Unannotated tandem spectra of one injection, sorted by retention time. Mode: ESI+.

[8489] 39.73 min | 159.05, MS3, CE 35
130.077   7.6 | 132.009   100.0 | 142.200   28.7

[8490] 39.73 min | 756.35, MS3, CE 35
440.195   3.1 | 480.461   7.9 | 509.136   3.7 | 527.056   3.1 | 557.363   3.1 | 558.310   2.9 | 575.210   8.5 | 624.279   2.8 | 642.101   2.5 | 703.285   7.3 | 720.398   7.4 | 721.367   25.8 | 738.300   100.0 | 739.362   32.7

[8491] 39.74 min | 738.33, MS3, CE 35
299.122   5.9 | 464.194   5.0 | 573.269   6.2 | 575.296   20.2 | 591.357   7.6 | 657.231   5.6 | 675.369   7.9 | 692.238   8.0 | 693.323   11.5 | 702.379   9.8 | 703.329   28.5 | 710.357   6.1 | 720.340   72.7 | 721.413   100.0

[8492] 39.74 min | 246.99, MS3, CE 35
219.070   100.0

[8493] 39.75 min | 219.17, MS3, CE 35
71.998   5.3 | 119.981   100.0 | 190.520   4.6

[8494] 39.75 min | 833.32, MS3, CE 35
498.234   3.7 | 558.353   7.0 | 576.417   4.9 | 645.237   5.0 | 652.880   3.7 | 670.373   6.1 | 686.414   3.1 | 687.227   10.2 | 688.341   4.4 | 781.366   4.1 | 798.264   30.8 | 799.327   19.3 | 815.520   67.5 | 816.464   100.0

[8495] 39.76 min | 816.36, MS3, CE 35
430.320   9.2 | 559.317   21.1 | 595.260   10.0 | 669.420   8.2 | 670.357   11.6 | 687.475   21.4 | 763.423   9.8 | 771.117   19.5 | 780.477   15.5 | 781.374   16.2 | 782.319   17.7 | 797.480   9.6 | 798.367   100.0 | 799.321   78.0

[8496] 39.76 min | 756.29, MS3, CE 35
277.148   3.8 | 440.249   8.8 | 462.949   2.6 | 463.866   4.1 | 480.069   4.4 | 558.180   4.0 | 575.175   5.3 | 609.562   2.7 | 675.293   3.0 | 703.288   7.1 | 720.316   7.2 | 721.321   19.0 | 738.262   100.0 | 739.262   39.6

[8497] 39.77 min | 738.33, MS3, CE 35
440.304   7.5 | 462.270   11.0 | 554.911   7.8 | 573.435   17.0 | 575.320   23.7 | 591.402   9.9 | 592.242   8.7 | 675.374   9.4 | 693.357   8.4 | 702.606   13.3 | 703.436   39.2 | 710.256   14.6 | 720.274   80.7 | 721.366   100.0

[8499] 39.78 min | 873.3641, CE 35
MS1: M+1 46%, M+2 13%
557.389   22.4 | 558.238   34.6 | 575.298   69.0 | 576.392   30.2 | 593.360   59.9 | 703.400   13.8 | 720.618   19.0 | 721.402   49.8 | 728.484   14.0 | 738.335   97.9 | 739.318   53.7 | 756.296   100.0 | 838.292   12.7 | 855.389   25.6

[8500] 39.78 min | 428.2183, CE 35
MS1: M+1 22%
182.032   1.5 | 215.162   3.0 | 219.159   22.5 | 247.000   100.0 | 329.249   2.7 | 410.075   1.8

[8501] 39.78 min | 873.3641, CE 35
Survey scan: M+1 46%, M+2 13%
558.249   50.0 | 575.285   59.5 | 576.278   43.0 | 593.310   63.6 | 721.143   56.2 | 722.246   22.2 | 738.309   85.4 | 739.300   76.1 | 740.280   21.7 | 756.307   100.0 | 757.318   45.4 | 838.355   17.7 | 855.374   27.6 | 856.400   23.8

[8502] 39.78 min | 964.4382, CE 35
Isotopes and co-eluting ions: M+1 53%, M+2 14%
540.299   8.2 | 557.289   6.0 | 651.381   6.4 | 668.355   12.1 | 669.374   21.3 | 686.333   39.2 | 798.412   16.9 | 799.401   12.8 | 815.503   34.7 | 816.370   74.2 | 833.372   100.0 | 929.389   15.8 | 946.435   18.2 | 947.454   8.3

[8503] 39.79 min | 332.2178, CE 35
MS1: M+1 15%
132.060   1.2 | 155.040   1.3 | 173.087   10.5 | 200.979   100.0 | 219.164   5.5 | 287.281   2.3 | 296.196   4.1 | 314.195   23.5

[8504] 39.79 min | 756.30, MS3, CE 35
440.318   4.1 | 480.299   10.5 | 540.295   3.2 | 557.159   5.3 | 558.224   4.8 | 575.263   10.3 | 591.296   3.9 | 624.555   3.4 | 702.860   3.8 | 703.493   5.3 | 720.458   7.7 | 721.411   25.5 | 738.244   100.0 | 739.309   47.1

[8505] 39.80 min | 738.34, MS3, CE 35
428.650   8.7 | 440.227   11.5 | 446.444   9.8 | 462.144   12.4 | 557.243   11.6 | 573.287   31.0 | 574.567   13.3 | 575.272   19.6 | 657.377   9.7 | 702.255   13.3 | 703.327   32.7 | 710.394   13.5 | 720.345   80.6 | 721.388   100.0

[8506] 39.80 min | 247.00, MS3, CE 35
219.091   100.0

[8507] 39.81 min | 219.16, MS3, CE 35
72.041   7.3 | 119.923   100.0 | 190.955   7.3

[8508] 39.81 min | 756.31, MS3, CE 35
440.121   3.7 | 446.297   3.6 | 480.166   8.1 | 527.173   3.1 | 558.159   4.4 | 575.350   8.8 | 609.392   3.0 | 641.365   4.0 | 693.296   4.9 | 703.251   8.7 | 720.387   11.3 | 721.345   30.3 | 738.334   100.0 | 739.343   48.9

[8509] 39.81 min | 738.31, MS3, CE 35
446.154   8.5 | 462.298   14.3 | 555.372   7.0 | 557.366   7.2 | 573.262   12.6 | 575.333   8.5 | 591.241   12.0 | 692.471   7.6 | 693.418   8.0 | 702.251   8.7 | 703.338   38.4 | 710.394   6.6 | 720.305   59.1 | 721.305   100.0

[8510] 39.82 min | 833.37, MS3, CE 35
558.428   8.9 | 559.530   2.5 | 576.326   4.2 | 645.301   2.9 | 687.137   9.6 | 688.357   2.2 | 705.219   4.5 | 781.445   4.8 | 789.438   2.9 | 798.394   18.8 | 799.421   13.4 | 805.472   2.2 | 815.387   52.5 | 816.434   100.0

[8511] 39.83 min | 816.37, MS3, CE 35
559.389   20.9 | 595.404   7.6 | 670.307   16.8 | 687.333   18.2 | 736.406   11.4 | 763.380   10.0 | 764.373   13.3 | 771.337   8.5 | 781.342   39.6 | 782.192   14.2 | 787.440   6.8 | 797.820   17.9 | 798.438   86.6 | 799.341   100.0

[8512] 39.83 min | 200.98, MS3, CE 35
86.028   2.6 | 155.030   8.0 | 173.088   100.0

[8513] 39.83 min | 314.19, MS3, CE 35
131.960   17.9 | 183.181   22.3 | 201.076   71.4 | 229.041   81.6 | 268.670   23.3 | 269.304   37.6 | 285.785   9.5 | 286.989   8.5 | 296.209   13.9 | 297.389   100.0 | 302.810   9.3

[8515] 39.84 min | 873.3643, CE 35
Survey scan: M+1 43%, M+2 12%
557.258   14.8 | 558.294   36.5 | 575.242   62.3 | 576.316   22.4 | 593.269   62.6 | 703.330   10.9 | 721.317   49.9 | 728.400   11.5 | 738.326   81.5 | 739.309   51.6 | 756.329   100.0 | 838.279   20.1 | 855.294   28.6 | 856.372   17.0

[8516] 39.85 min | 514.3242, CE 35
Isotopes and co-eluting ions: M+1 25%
187.056   100.0 | 211.066   2.3 | 300.169   57.5 | 310.163   13.7 | 327.667   1.7 | 328.332   4.2 | 364.191   1.7 | 397.255   3.1 | 425.221   9.6 | 488.348   2.0 | 495.847   4.0 | 496.483   14.3 | 502.159   1.7 | 505.087   1.8

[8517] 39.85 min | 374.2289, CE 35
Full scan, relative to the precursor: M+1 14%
215.193   7.7 | 243.040   100.0 | 261.148   2.7 | 328.354   3.0 | 356.205   12.7 | 364.902   3.1

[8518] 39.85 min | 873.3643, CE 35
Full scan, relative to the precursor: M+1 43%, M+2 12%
558.233   38.7 | 575.361   45.6 | 576.305   36.9 | 593.292   58.0 | 721.317   34.0 | 722.254   15.3 | 738.306   70.5 | 739.301   71.7 | 740.276   14.6 | 756.304   100.0 | 757.410   31.7 | 838.362   14.9 | 855.357   18.0 | 856.338   18.8

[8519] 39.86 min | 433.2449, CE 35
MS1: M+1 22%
205.164   1.4 | 214.926   1.4 | 219.153   1.2 | 229.091   1.6 | 263.079   100.0 | 268.186   1.7 | 271.106   7.4 | 316.313   1.3 | 318.273   2.1 | 334.240   2.0 | 414.095   2.1 | 415.192   12.0

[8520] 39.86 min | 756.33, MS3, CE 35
440.311   10.7 | 480.276   3.1 | 488.237   2.2 | 509.506   2.2 | 558.042   2.6 | 575.313   3.2 | 591.183   2.3 | 592.110   2.6 | 703.352   3.5 | 720.449   3.4 | 721.285   18.7 | 728.224   2.8 | 738.348   100.0 | 739.346   47.8

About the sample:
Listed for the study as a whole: food metagenome, blank sample
Acquired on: LTQ-FT (Thermo Fisher Scientific)
Run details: organism: food metagenome; food: Natto
Data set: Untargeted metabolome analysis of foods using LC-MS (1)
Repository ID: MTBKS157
